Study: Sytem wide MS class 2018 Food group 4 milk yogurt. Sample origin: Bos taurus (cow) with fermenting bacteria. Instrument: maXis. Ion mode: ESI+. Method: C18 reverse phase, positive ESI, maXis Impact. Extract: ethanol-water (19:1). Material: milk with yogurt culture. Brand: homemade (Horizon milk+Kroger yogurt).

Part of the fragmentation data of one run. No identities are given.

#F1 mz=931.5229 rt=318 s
86.0990 : 5376
136.0775 : 10000
143.1194 : 7310
169.1354 : 7134
197.1303 : 5571
231.1718 : 7939
233.1307 : 6084
261.1250 : 6113
649.3281 : 8267
649.8294 : 6641

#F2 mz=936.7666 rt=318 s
86.0980 : 6523
120.0820 : 9814
136.0765 : 10000
169.1354 : 7261
183.1512 : 3889
197.1308 : 5215
211.1463 : 3943
226.1209 : 4302
231.1736 : 5972
930.5197 : 3838

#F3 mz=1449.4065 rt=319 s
136.0772 : 4675
217.1348 : 4121
231.1723 : 5308
441.3120 : 6079
730.9561 : 9604
731.4600 : 7236
731.9667 : 4104
1094.6801 : 5420
1151.7034 : 10000
1152.7062 : 6060

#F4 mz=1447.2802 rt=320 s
217.1355 : 5044
226.1569 : 4023
231.1732 : 3879
441.3111 : 5254
730.9589 : 10000
731.4603 : 9106
731.9633 : 3955
1094.6794 : 4272
1151.7051 : 9702
1152.7086 : 5986

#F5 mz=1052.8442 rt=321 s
120.0822 : 8989
136.0769 : 9854
169.1349 : 8340
187.1457 : 5400
197.1305 : 4885
217.1347 : 10000
226.1572 : 5493
231.1740 : 4900
233.0980 : 6689
245.1304 : 5283

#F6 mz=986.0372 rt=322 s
110.0729 : 3792
120.0822 : 10000
136.0760 : 7021
169.1356 : 5977
197.1292 : 3765
211.1462 : 3765
226.1214 : 3572
278.1554 : 3242
742.3802 : 7402
742.8812 : 5913

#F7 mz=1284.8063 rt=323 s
197.1302 : 6631
217.1357 : 9565
231.1722 : 6958
233.0967 : 7173
441.3110 : 8481
730.9600 : 10000
731.4594 : 7090
1151.7073 : 8462
1152.7057 : 7295
1218.5963 : 6577

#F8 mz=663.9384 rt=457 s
89.0620 : 3984
133.0873 : 10000
144.0792 : 7617
166.0884 : 7969
184.0758 : 3945
333.1913 : 8359
365.1058 : 2969
377.2122 : 4961

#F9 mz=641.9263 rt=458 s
89.0616 : 7266
133.0841 : 10000
144.0824 : 5615
166.0891 : 4434
177.1146 : 4246
339.2207 : 4434
377.2215 : 3584
639.3963 : 4009

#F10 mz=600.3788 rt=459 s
89.0616 : 215
133.0866 : 290
144.0786 : 261
177.1107 : 187
333.1913 : 131
487.2813 : 139
597.3648 : 137
597.8731 : 125
598.3677 : 117
600.3770 : 10000

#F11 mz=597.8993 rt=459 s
89.0603 : 8735
133.0861 : 9126
144.0780 : 10000
166.0922 : 3582
177.1127 : 8906
333.1909 : 4104
377.2147 : 6724

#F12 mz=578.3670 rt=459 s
89.0624 : 199
133.0858 : 372
166.0910 : 103
177.1122 : 120
188.1037 : 109
333.1878 : 130
575.3575 : 154
575.4222 : 97
575.8583 : 171
578.3636 : 10000

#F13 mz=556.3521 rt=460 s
89.0600 : 210
133.0865 : 323
135.0056 : 96
144.0783 : 213
166.0915 : 104
177.1130 : 194
553.3418 : 170
553.8464 : 220
554.3433 : 102
556.3517 : 10000

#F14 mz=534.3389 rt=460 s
89.0621 : 366
133.0842 : 497
144.0768 : 136
177.1120 : 151
231.0874 : 147
289.1619 : 158
333.1823 : 216
531.3301 : 192
531.8293 : 164
534.3374 : 10000

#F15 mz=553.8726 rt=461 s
89.0620 : 10000
333.1898 : 8907
341.7081 : 8180

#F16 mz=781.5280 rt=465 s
781.5277 : 10000

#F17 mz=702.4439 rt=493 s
166.0896 : 388
702.4429 : 10000

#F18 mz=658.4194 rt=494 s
133.0861 : 268
365.1122 : 323
658.4189 : 10000

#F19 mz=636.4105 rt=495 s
177.1122 : 203
184.0698 : 170
636.4072 : 10000

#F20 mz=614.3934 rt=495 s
89.0624 : 121
144.0786 : 155
333.1854 : 116
611.3849 : 109
614.3920 : 10000

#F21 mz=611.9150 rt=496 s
177.1117 : 10000
333.1904 : 8320

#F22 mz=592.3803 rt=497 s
184.0735 : 2382
590.3699 : 271
592.3784 : 10000

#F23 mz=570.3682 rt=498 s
133.0868 : 218
177.1156 : 204
567.3547 : 276
570.3658 : 10000

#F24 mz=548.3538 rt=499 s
144.0734 : 204
177.1104 : 231
548.3525 : 10000

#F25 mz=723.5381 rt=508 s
184.0739 : 391
365.1031 : 421
365.2685 : 1008
393.2597 : 2499
394.2637 : 879
721.5069 : 10000

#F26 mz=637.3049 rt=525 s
147.1150 : 1177
337.0226 : 3052
393.0854 : 4370
394.0874 : 640
525.1801 : 4199
526.1906 : 853
581.2433 : 10000
582.2464 : 3738
583.2468 : 1008
637.3011 : 3079

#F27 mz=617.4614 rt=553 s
365.1040 : 709
393.9682 : 960
413.9742 : 761
447.3115 : 744
455.9898 : 735
475.9885 : 960
477.9884 : 2145
540.0072 : 5664
558.0164 : 1774
617.4611 : 10000

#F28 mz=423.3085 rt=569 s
365.1065 : 1236
421.2332 : 350
423.3097 : 10000

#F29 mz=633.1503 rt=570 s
223.0630 : 226
224.0665 : 155
266.9977 : 176
301.0630 : 280
355.0675 : 172
357.0698 : 328
423.3042 : 131
633.1505 : 10000

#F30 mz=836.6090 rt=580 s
238.2532 : 1372
239.2582 : 390
256.2635 : 1993
274.2737 : 1201
365.1040 : 535
476.4799 : 605
494.4933 : 10000
495.4941 : 3379
512.5035 : 3760
513.5089 : 1788

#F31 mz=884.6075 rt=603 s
365.1017 : 202
884.6052 : 10000

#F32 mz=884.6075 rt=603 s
365.1060 : 144
884.6062 : 10000

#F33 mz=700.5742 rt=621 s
184.0748 : 858
264.2677 : 10000
265.2715 : 2852
282.2786 : 1250
365.1053 : 2141
514.4614 : 1669
520.5098 : 1709
638.4545 : 1941
639.4587 : 864
697.5170 : 1370

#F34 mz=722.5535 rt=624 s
479.3700 : 217
722.5534 : 10000

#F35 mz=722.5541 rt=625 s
365.1099 : 67
722.5543 : 10000

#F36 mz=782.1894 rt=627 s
295.8947 : 530
365.0931 : 332
505.3811 : 324
782.1895 : 10000

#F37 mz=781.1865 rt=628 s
287.0033 : 124
295.8955 : 119
299.0639 : 112
300.0695 : 117
355.0691 : 206
356.0666 : 112
430.0868 : 158
781.1854 : 10000

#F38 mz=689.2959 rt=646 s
299.2193 : 828
327.2487 : 719
349.2416 : 447
411.3462 : 1354
412.3460 : 347
433.3306 : 485
521.3812 : 10000
522.3853 : 3699
547.4685 : 397

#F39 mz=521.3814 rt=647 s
243.1629 : 795
265.1404 : 648
271.1897 : 1875
355.2825 : 1027
356.2832 : 663
383.3154 : 764
411.3483 : 2944
412.3546 : 1006
433.3262 : 811
521.3806 : 10000

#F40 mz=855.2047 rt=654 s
223.0602 : 162
299.0497 : 178
355.0671 : 276
356.0709 : 230
357.0630 : 232
431.1018 : 149
533.4189 : 338
855.2059 : 10000

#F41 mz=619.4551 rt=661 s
393.9735 : 3320
455.9836 : 2389
475.9958 : 1561
477.9846 : 3728
493.4258 : 1771
515.4088 : 1339
540.0056 : 10000
558.0192 : 4658
617.4493 : 1326
619.4525 : 6533

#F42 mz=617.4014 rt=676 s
173.9881 : 2467
215.9970 : 2732
365.1042 : 8037
540.0085 : 3447
549.4167 : 10000
550.4156 : 8013
558.0167 : 2255
615.5855 : 3794

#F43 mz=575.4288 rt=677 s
127.1129 : 681
237.9798 : 648
271.1924 : 2448
272.1941 : 638
293.1740 : 1257
409.3324 : 662
410.3304 : 557
465.3952 : 1709
487.3787 : 919
575.4255 : 10000

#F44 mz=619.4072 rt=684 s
295.8947 : 2307
365.1045 : 2681
393.9666 : 2966
415.9756 : 1802
477.9825 : 5562
540.0077 : 10000
558.0156 : 4878
561.4498 : 5405
562.4540 : 2000
616.5761 : 2175

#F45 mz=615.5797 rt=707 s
365.1050 : 1120
615.5804 : 10000

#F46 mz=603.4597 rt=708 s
155.1410 : 538
295.8989 : 490
299.2227 : 1377
321.2047 : 1509
365.1055 : 984
409.3293 : 456
493.4282 : 1140
494.4354 : 446
515.4003 : 495
603.4584 : 10000

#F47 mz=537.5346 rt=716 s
281.2946 : 1343
282.2787 : 10000
283.2816 : 2209
284.2874 : 184
299.3056 : 2010
300.3099 : 354
537.5339 : 455

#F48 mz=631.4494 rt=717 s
560.5219 : 1787
563.4636 : 10000
564.4667 : 4028
565.4709 : 761
629.4670 : 456

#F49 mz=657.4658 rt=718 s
90.9766 : 414
589.4807 : 10000
590.4818 : 3708
591.4888 : 1079
655.4942 : 1918

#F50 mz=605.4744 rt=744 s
299.2234 : 439
327.2524 : 1080
349.2357 : 446
355.2867 : 701
377.2654 : 500
383.3160 : 646
495.4418 : 1517
496.4427 : 545
517.4199 : 529
605.4730 : 10000

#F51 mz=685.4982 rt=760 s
617.5104 : 10000
618.5134 : 5254
619.5007 : 700
683.5233 : 1180

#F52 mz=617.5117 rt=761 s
313.2724 : 508
540.0046 : 632
615.5771 : 1790
617.5109 : 10000

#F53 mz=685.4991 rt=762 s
90.9785 : 507
617.5100 : 10000
618.5164 : 3635
619.5120 : 911

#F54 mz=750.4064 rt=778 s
135.0062 : 511
195.9711 : 840
317.8814 : 632
365.1042 : 975
709.3784 : 10000
710.3837 : 5840
711.3829 : 6089
712.3808 : 1862
